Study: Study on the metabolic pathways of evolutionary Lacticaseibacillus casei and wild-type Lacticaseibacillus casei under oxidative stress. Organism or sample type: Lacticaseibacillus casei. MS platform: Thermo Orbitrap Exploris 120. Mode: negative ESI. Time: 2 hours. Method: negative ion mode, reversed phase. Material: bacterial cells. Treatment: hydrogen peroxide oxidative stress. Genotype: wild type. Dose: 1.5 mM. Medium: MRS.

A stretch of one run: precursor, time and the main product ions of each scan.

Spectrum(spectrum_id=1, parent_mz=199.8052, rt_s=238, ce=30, peaks=[(199.8050,100),(162.8392,53),(164.8362,46),(156.1029,5),(125.8733,4)])

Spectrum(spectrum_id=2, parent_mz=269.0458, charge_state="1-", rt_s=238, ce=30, peaks=[(269.0456,100),(89.0247,1)])

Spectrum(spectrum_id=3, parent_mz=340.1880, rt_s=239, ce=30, peaks=[(210.0772,100),(193.0986,63),(130.0875,52),(340.1899,51),(129.1037,41),(211.1095,30),(162.8399,27),(166.0877,26),(160.8430,22),(296.1985,21),(191.8611,19),(278.1891,16),(109.0171,13),(304.9175,13),(226.1197,10),(65.9746,9)])

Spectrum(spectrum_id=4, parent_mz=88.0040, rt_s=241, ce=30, peaks=[(43.0189,100),(88.0040,88),(41.0032,16),(59.0139,9),(44.0142,6)])

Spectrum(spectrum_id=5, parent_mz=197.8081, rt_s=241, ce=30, peaks=[(197.8080,100),(162.8392,73),(160.8422,26)])

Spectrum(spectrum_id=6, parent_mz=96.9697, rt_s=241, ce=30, peaks=[(96.9697,100),(78.9590,86)])

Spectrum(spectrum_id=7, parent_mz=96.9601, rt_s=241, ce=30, peaks=[(96.9603,100),(78.9590,80)])

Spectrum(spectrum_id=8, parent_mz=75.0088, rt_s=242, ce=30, peaks=[(75.0087,100),(72.9931,2)])

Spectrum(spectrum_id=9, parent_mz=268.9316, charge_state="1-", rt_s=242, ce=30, peaks=[(141.8682,100),(159.8790,4)])

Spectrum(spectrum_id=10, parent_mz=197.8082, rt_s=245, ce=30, peaks=[(197.8081,100),(162.8392,72),(160.8422,28)])

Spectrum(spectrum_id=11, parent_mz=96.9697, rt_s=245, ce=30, peaks=[(96.9697,100),(78.9591,94)])

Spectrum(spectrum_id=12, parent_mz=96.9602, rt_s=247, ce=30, peaks=[(96.9603,100),(78.9591,85)])

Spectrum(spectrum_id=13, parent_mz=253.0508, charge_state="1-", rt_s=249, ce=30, peaks=[(253.0504,100),(252.9810,1),(253.1198,1),(253.1054,1),(252.9946,1)])

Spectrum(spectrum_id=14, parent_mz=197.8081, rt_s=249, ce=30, peaks=[(197.8081,100),(162.8392,71),(160.8423,27)])

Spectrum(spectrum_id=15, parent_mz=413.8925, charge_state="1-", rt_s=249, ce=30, peaks=[(160.8422,100)])

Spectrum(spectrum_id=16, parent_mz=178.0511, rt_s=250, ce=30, peaks=[(116.0506,100),(59.0138,4)])

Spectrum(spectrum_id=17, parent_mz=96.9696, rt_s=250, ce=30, peaks=[(96.9697,100),(78.9590,87)])

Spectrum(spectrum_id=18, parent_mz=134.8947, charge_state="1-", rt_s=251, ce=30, peaks=[(134.8946,100),(75.0087,2),(109.0305,1),(116.0507,1),(63.9886,1),(44.9981,1)])

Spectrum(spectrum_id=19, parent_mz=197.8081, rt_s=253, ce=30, peaks=[(197.8081,100),(162.8392,73),(160.8422,28)])

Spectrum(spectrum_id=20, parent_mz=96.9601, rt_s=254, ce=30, peaks=[(96.9603,100),(78.9591,87)])

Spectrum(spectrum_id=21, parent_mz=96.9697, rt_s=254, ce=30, peaks=[(96.9698,100),(78.9591,85)])

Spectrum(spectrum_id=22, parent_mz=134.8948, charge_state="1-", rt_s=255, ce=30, peaks=[(134.8947,100),(92.0255,1)])

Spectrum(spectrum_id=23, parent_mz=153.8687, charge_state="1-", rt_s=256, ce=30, peaks=[(153.8686,100),(112.0403,2),(109.0294,2)])

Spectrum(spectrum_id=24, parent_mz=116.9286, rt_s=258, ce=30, peaks=[(116.9285,100),(73.0295,9),(99.9258,2),(99.0088,1),(71.0503,1)])

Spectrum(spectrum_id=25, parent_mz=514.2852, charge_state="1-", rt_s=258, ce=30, peaks=[(514.2847,100),(151.8535,1),(352.8327,1),(152.8430,1),(201.7597,1),(129.0108,1)])

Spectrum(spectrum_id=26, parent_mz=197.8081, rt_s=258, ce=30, peaks=[(197.8081,100),(162.8392,72),(160.8423,28)])

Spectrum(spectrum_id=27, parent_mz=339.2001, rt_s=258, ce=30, peaks=[(339.1996,100),(226.9489,3),(250.1233,2),(146.9381,2),(331.7658,1)])

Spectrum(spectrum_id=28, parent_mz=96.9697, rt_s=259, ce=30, peaks=[(96.9697,100),(78.9591,95)])

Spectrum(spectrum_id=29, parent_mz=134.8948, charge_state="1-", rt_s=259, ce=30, peaks=[(134.8947,100),(99.9263,1),(92.0256,1)])

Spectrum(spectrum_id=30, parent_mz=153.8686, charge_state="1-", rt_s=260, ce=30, peaks=[(153.8687,100),(112.0400,2),(82.0300,2),(110.0605,1),(109.0293,1),(64.0929,1)])
